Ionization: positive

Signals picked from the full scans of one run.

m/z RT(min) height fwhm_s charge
337.059 4.01 3.8e1 5 -
141.966 4.01 3.6e1 8 -
115.968 4.01 1.3e1 10 -
117.940 4.01 8.5e0 7 -
158.007 4.02 2.9e1 12 -
130.011 4.02 1.2e1 5 -
652.810 4.03 4.3e1 4 -
432.275 4.04 2.8e1 3 -
110.021 4.04 1.4e1 4 -
154.996 4.04 1.1e1 7 -
603.118 4.05 9.1e0 4 -
587.142 4.06 2.5e1 4 -
452.233 4.06 1.8e1 3 -
114.973 4.06 1.3e1 4 -
957.126 4.07 2.9e1 2 -
433.125 4.07 2.4e1 4 -
701.101 4.08 3.3e1 3 -
293.076 4.08 3.3e1 4 -
436.017 4.08 3.1e1 3 -
139.030 4.08 9.1e0 6 -
481.980 4.09 2.0e1 3 -
111.982 4.11 1.3e1 4 -
447.094 4.12 2.3e1 3 -
465.102 4.12 2.0e1 3 -
145.935 4.12 1.0e1 3 -
102.018 4.12 1.0e1 3 -
112.963 4.13 1.0e1 11 -
691.652 4.14 1.5e1 4 -
156.969 4.14 1.1e1 3 -
773.193 4.14 3.8e1 3 -
331.557 4.15 1.6e1 3 -
956.139 4.15 1.2e1 4 -
592.112 4.16 4.8e1 3 -
310.044 4.16 2.6e1 4 -
618.562 4.16 2.4e1 4 -
603.112 4.16 1.6e1 4 1
664.070 4.17 3.5e1 5 -
330.556 4.17 2.8e1 4 2
591.610 4.17 2.6e1 3 -
568.756 4.19 1.7e1 5 -
181.052 4.19 4.1e1 3 -
111.020 4.19 3.8e1 15 -
130.008 4.20 1.1e1 9 -
171.995 4.21 1.1e1 6 -
141.960 4.23 2.6e1 2 -
112.961 4.23 8.7e0 4 -
110.020 4.25 1.4e1 11 -
117.937 4.26 9.1e0 4 -
236.944 4.27 1.1e1 4 -
450.119 4.27 9.1e0 5 -
598.426 4.28 2.2e1 4 -
102.014 4.28 1.0e1 13 -
529.047 4.29 3.4e1 4 -
139.985 4.29 1.0e1 7 -
261.065 4.29 8.1e0 2 -
536.232 4.30 3.1e1 4 -
762.365 4.30 1.0e1 4 -
128.954 4.34 4.5e1 51 -
145.931 4.35 9.1e0 4 -
741.209 4.36 2.4e1 3 -
130.010 4.36 1.6e1 4 -
756.204 4.38 3.6e1 3 -
158.007 4.38 3.3e1 20 -
147.048 4.38 2.2e1 3 -
110.017 4.38 1.3e1 7 -
197.088 4.39 2.8e1 3 -
159.968 4.39 9.2e0 3 -
843.125 4.41 1.2e1 4 -
1302.266 4.41 4.6e1 3 -
841.134 4.41 4.3e1 4 -
791.209 4.41 3.4e1 5 -
1304.273 4.41 2.6e1 3 -
611.159 4.41 1.7e1 5 -
819.204 4.42 4.3e1 4 1
340.048 4.42 2.3e1 3 -
732.657 4.42 1.0e1 2 -
559.062 4.43 3.3e1 3 -
657.167 4.43 1.9e1 2 -
373.258 4.43 1.5e1 4 -
114.971 4.45 1.0e1 5 -
593.152 4.46 1.5e1 5 -
102.013 4.46 1.1e1 3 -
182.968 4.46 9.4e0 5 -
159.972 4.46 8.1e0 3 -
115.970 4.46 1.3e1 2 -
737.083 4.49 2.4e1 2 -
186.963 4.50 3.1e1 9 -
111.989 4.50 1.5e1 5 -
156.968 4.50 9.4e0 8 -
801.234 4.51 3.5e1 4 -
771.217 4.51 2.3e1 3 -
536.231 4.51 2.3e1 4 -
611.162 4.51 1.5e1 4 -
114.977 4.51 1.3e1 4 -
115.967 4.52 9.1e0 6 -
682.143 4.52 2.3e1 4 -
577.146 4.52 1.8e1 3 -
777.084 4.52 1.4e1 3 -
626.191 4.53 3.9e1 3 -
332.222 4.53 2.8e1 3 -
117.938 4.53 1.1e1 3 -
110.020 4.54 1.6e1 10 -
565.152 4.54 9.0e0 4 -
112.964 4.55 1.4e1 6 -
130.010 4.57 1.4e1 8 -
757.197 4.57 4.5e1 4 -
758.213 4.57 2.2e1 4 -
302.206 4.58 1.7e1 2 -
115.972 4.58 1.4e1 8 -
100.509 4.58 9.7e0 6 -
789.195 4.59 1.1e1 4 -
577.154 4.61 1.7e1 5 -
193.093 4.63 1.5e1 4 -
102.016 4.63 1.4e1 10 -
538.233 4.64 3.6e1 3 -
111.987 4.64 1.8e1 3 -
611.167 4.64 1.5e1 3 -
565.167 4.64 1.0e1 2 -
669.173 4.65 3.9e1 3 -
137.062 4.65 2.1e1 3 -
186.960 4.66 3.5e1 9 -
114.972 4.68 1.0e1 10 -
289.992 4.68 3.0e1 3 -
540.254 4.68 2.0e1 3 -
100.509 4.68 1.3e1 5 -
331.157 4.69 3.5e1 4 -
165.061 4.69 2.8e1 4 -
155.000 4.69 8.1e0 5 -
577.151 4.70 2.7e1 5 -
112.019 4.72 2.0e1 4 -
557.171 4.72 1.6e1 3 -
735.906 4.73 1.1e1 5 -
130.012 4.74 1.5e1 8 -
156.974 4.74 1.2e1 6 -
139.027 4.74 8.1e0 11 -
479.129 4.75 3.8e1 4 -
143.967 4.76 8.7e0 4 -
141.963 4.77 3.5e1 34 -
169.982 4.78 1.5e1 14 -
114.976 4.78 1.4e1 7 -
159.968 4.78 1.2e1 7 -
111.986 4.79 1.8e1 5 -
112.958 4.81 1.5e1 6 -
577.157 4.82 2.9e1 4 1
375.007 4.84 4.4e1 3 -
158.004 4.84 2.3e1 6 -
854.138 4.85 4.3e1 5 -
823.213 4.85 4.3e1 4 -
141.966 4.85 3.1e1 6 -
803.641 4.85 2.2e1 4 -
624.285 4.85 1.7e1 10 -
114.971 4.85 1.1e1 6 -
678.097 4.85 3.1e1 3 1
812.673 4.85 2.6e1 2 -
428.074 4.85 2.6e1 4 1
1624.365 4.85 2.1e1 2 -
1571.444 4.85 1.6e1 4 -
1293.354 4.85 1.0e1 2 -
177.058 4.86 3.9e1 5 -
797.667 4.86 3.3e1 4 2
413.064 4.86 2.4e1 5 -
333.082 4.86 1.5e1 3 -
866.150 4.86 8.1e0 4 -
1565.356 4.87 2.4e1 4 -
793.202 4.88 4.4e1 4 -
1594.348 4.88 3.4e1 4 1
827.155 4.88 2.5e1 4 -
824.632 4.88 1.5e1 3 -
841.152 4.88 8.7e0 4 -
414.069 4.89 2.1e1 4 -
413.573 4.89 1.3e1 4 -
786.206 4.89 1.1e1 4 -
172.000 4.89 9.8e0 5 -
649.086 4.90 2.9e1 3 -
625.179 4.90 1.8e1 5 -
143.962 4.90 1.0e1 5 -
141.962 4.92 2.8e1 7 -
577.153 4.93 3.2e1 5 -
115.969 4.93 1.6e1 19 -
596.281 4.93 1.6e1 4 -
100.511 4.94 1.1e1 4 -
595.170 4.95 3.0e1 8 -
117.943 4.95 1.3e1 5 -
110.019 4.97 1.5e1 24 -
182.195 4.98 4.8e1 4 -
112.019 4.98 2.3e1 7 -
700.182 5.00 1.2e1 4 -
171.998 5.00 1.0e1 3 -
594.278 5.02 4.6e1 7 1
672.202 5.02 1.5e1 4 -
534.219 5.03 1.4e1 3 -
112.957 5.03 9.6e0 4 -
569.317 5.04 3.1e1 3 -
130.009 5.04 1.3e1 3 -
141.963 5.05 3.4e1 5 -
111.988 5.05 1.7e1 6 -
114.972 5.05 1.2e1 11 -
154.994 5.06 1.6e1 3 -
347.082 5.09 4.4e1 3 -
509.130 5.09 2.8e1 3 -
139.027 5.09 8.1e0 7 -
509.139 5.10 3.2e1 4 -
447.193 5.11 2.4e1 3 -
111.981 5.11 2.0e1 4 -
127.039 5.11 1.2e1 5 -
100.508 5.12 1.0e1 4 -
358.276 5.12 1.6e1 3 -
117.938 5.13 1.6e1 6 -
159.972 5.14 1.2e1 5 -
787.216 5.15 2.8e1 4 -
803.213 5.15 1.1e1 3 -
141.963 5.17 3.3e1 11 -
639.190 5.17 2.9e1 3 -
130.014 5.17 1.3e1 5 -
838.404 5.17 8.1e0 3 1
171.994 5.18 9.8e0 3 -
154.999 5.18 9.8e0 4 -
145.934 5.19 1.4e1 10 -
169.980 5.22 1.5e1 9 -
110.023 5.23 1.8e1 4 -
145.928 5.23 9.9e0 7 -
159.966 5.24 1.6e1 6 -
550.238 5.25 1.3e1 5 -
169.986 5.25 1.1e1 4 -
131.970 5.25 8.1e0 6 -
130.012 5.28 1.4e1 5 -
156.976 5.28 1.3e1 4 -
1040.207 5.29 3.3e1 3 -
114.971 5.29 1.2e1 7 -
592.053 5.29 4.9e1 5 -
587.069 5.29 8.1e0 3 -
522.255 5.30 3.6e1 5 -
525.130 5.30 2.9e1 3 -
633.087 5.30 2.8e1 4 -
401.160 5.30 1.5e1 4 -
509.128 5.30 1.4e1 4 -
541.124 5.30 1.1e1 2 -
741.210 5.30 1.0e1 6 -
899.126 5.30 8.1e0 4 -
112.961 5.31 1.3e1 4 -
111.989 5.32 1.6e1 5 -
115.970 5.32 1.3e1 5 -
186.958 5.34 3.3e1 8 -
351.070 5.34 1.8e1 3 -
171.998 5.35 1.6e1 4 -
145.932 5.37 1.5e1 5 -
117.938 5.37 8.9e0 5 -
139.022 5.37 8.1e0 3 -
520.233 5.41 2.7e1 6 -
130.013 5.41 1.7e1 5 -
112.019 5.42 2.7e1 13 -
520.243 5.42 2.6e1 5 -
186.962 5.44 4.4e1 18 -
158.005 5.44 2.7e1 6 -
117.940 5.45 1.1e1 3 -
171.996 5.47 1.7e1 6 -
175.148 5.48 2.1e1 3 -
114.975 5.48 9.9e0 5 -
241.888 5.48 8.1e0 3 -
115.966 5.50 1.4e1 10 -
111.990 5.50 2.0e1 6 -
111.985 5.51 1.8e1 5 -
331.088 5.52 2.5e1 2 -
714.216 5.53 1.6e1 3 -
156.972 5.53 1.0e1 4 -
139.994 5.54 9.0e0 3 -
169.980 5.55 1.4e1 4 -
110.021 5.56 2.0e1 5 -
835.279 5.56 1.6e1 4 -
715.204 5.56 2.3e1 4 -
802.242 5.56 2.1e1 3 -
114.971 5.56 1.0e1 10 -
801.221 5.57 3.3e1 4 -
835.258 5.57 1.5e1 4 -
130.008 5.60 1.3e1 4 -
159.965 5.61 9.2e0 5 -
171.990 5.63 1.2e1 5 -
660.215 5.64 3.2e1 3 -
139.992 5.64 1.0e1 6 -
100.507 5.64 9.9e0 8 -
249.118 5.65 1.0e1 2 -
156.968 5.66 1.3e1 2 -
110.020 5.67 2.2e1 7 -
241.891 5.67 9.1e0 5 -
141.964 5.67 4.3e1 18 -
493.130 5.68 1.4e1 9 -
567.179 5.70 3.7e1 3 -
156.972 5.70 1.0e1 4 -
111.986 5.72 1.7e1 5 -
154.993 5.72 1.4e1 4 -
114.974 5.72 1.0e1 6 -
112.961 5.73 1.4e1 15 -
772.228 5.74 1.5e1 4 -
172.000 5.75 1.4e1 4 -
159.969 5.75 1.4e1 5 -
186.961 5.78 4.2e1 10 -
115.969 5.78 1.4e1 9 -
111.524 5.78 9.1e0 8 -
331.085 5.78 3.1e1 3 -
130.012 5.78 1.4e1 12 -
111.990 5.79 1.2e1 3 -
115.966 5.82 1.6e1 5 -
360.154 5.83 1.1e1 4 -
111.983 5.83 2.0e1 3 -
219.105 5.83 1.8e1 4 -
559.178 5.83 1.0e1 4 -
227.030 5.87 1.8e1 3 -
1209.507 5.87 1.5e1 4 -
145.933 5.88 1.5e1 7 -
237.959 5.90 3.7e1 3 -
329.990 5.90 2.3e1 3 -
121.030 5.90 1.7e1 3 -
139.990 5.90 1.4e1 11 -
789.346 5.90 1.2e1 3 -
1123.564 5.92 8.1e0 5 -
130.012 5.93 1.3e1 9 -
689.201 5.94 1.3e1 4 -
111.522 5.94 8.1e0 6 -
156.974 5.95 1.3e1 9 -
158.004 5.96 3.2e1 7 -
159.970 5.98 1.4e1 4 -
115.968 5.99 1.9e1 10 -
102.015 6.00 1.4e1 7 -
154.995 6.01 1.3e1 5 -
111.986 6.02 2.3e1 6 -
258.891 6.02 8.1e0 6 -
145.935 6.03 2.1e1 9 -
130.013 6.03 1.4e1 8 -
469.113 6.04 2.2e1 3 -
599.128 6.05 1.0e1 4 -
100.510 6.09 1.7e1 7 -
141.964 6.10 3.7e1 15 -
154.994 6.10 1.7e1 6 -
169.982 6.10 1.6e1 7 -
117.936 6.10 1.0e1 4 -
141.962 6.11 2.9e1 13 -
115.966 6.11 1.5e1 3 -
139.027 6.12 9.1e0 4 -
629.136 6.13 3.0e1 3 -
158.008 6.14 2.5e1 14 -
171.998 6.14 1.4e1 15 -
100.507 6.14 1.3e1 5 -
691.221 6.14 1.0e1 5 -
130.009 6.17 1.3e1 3 -
112.018 6.18 2.7e1 30 -
145.933 6.18 1.4e1 8 -
143.962 6.19 1.1e1 5 -
165.992 6.19 9.1e0 4 -
102.014 6.24 1.3e1 20 -
169.981 6.27 1.8e1 5 -
331.094 6.27 1.1e1 4 -
689.208 6.28 2.5e1 3 -
186.961 6.30 4.7e1 9 -
130.015 6.30 1.1e1 7 -
117.936 6.30 9.1e0 6 -
139.989 6.31 1.3e1 7 -
111.525 6.31 9.1e0 5 -
179.148 6.32 2.6e1 3 -
143.040 6.36 1.0e1 5 -
186.958 6.38 4.3e1 9 -
169.984 6.38 1.5e1 5 -
159.966 6.38 1.5e1 10 -
478.151 6.38 1.4e1 4 -
169.980 6.39 1.7e1 6 -
171.997 6.39 1.5e1 5 -
801.228 6.40 4.9e1 4 -
556.155 6.40 2.5e1 2 -
177.058 6.40 2.0e1 4 -
810.277 6.40 1.8e1 3 -
547.300 6.41 3.1e1 4 1
141.962 6.42 3.7e1 9 -
158.009 6.44 2.0e1 5 -
111.987 6.47 2.2e1 15 -
112.961 6.48 1.7e1 5 -
241.890 6.48 1.0e1 5 -
149.958 6.49 9.1e0 6 -
145.935 6.50 1.8e1 7 -
115.967 6.53 1.6e1 20 -
114.977 6.53 1.1e1 3 -
156.973 6.53 9.6e0 5 -
113.017 6.53 8.1e0 5 -
102.016 6.54 1.2e1 12 -
171.996 6.55 1.8e1 4 -
165.986 6.55 8.1e0 3 -
112.959 6.56 1.3e1 8 -
111.520 6.56 9.1e0 7 -
128.956 6.57 4.9e1 5 -
117.934 6.57 1.0e1 6 -
114.972 6.59 1.4e1 5 -
130.010 6.59 1.4e1 9 -
117.962 6.59 1.1e1 3 -
169.984 6.61 1.7e1 11 -
271.210 6.63 8.1e0 4 -
110.019 6.64 2.1e1 11 -
171.999 6.67 1.6e1 6 -
100.511 6.67 1.4e1 12 -
141.963 6.69 3.8e1 18 -
154.992 6.71 1.7e1 9 -
117.955 6.71 1.1e1 5 -
114.972 6.71 1.1e1 4 -
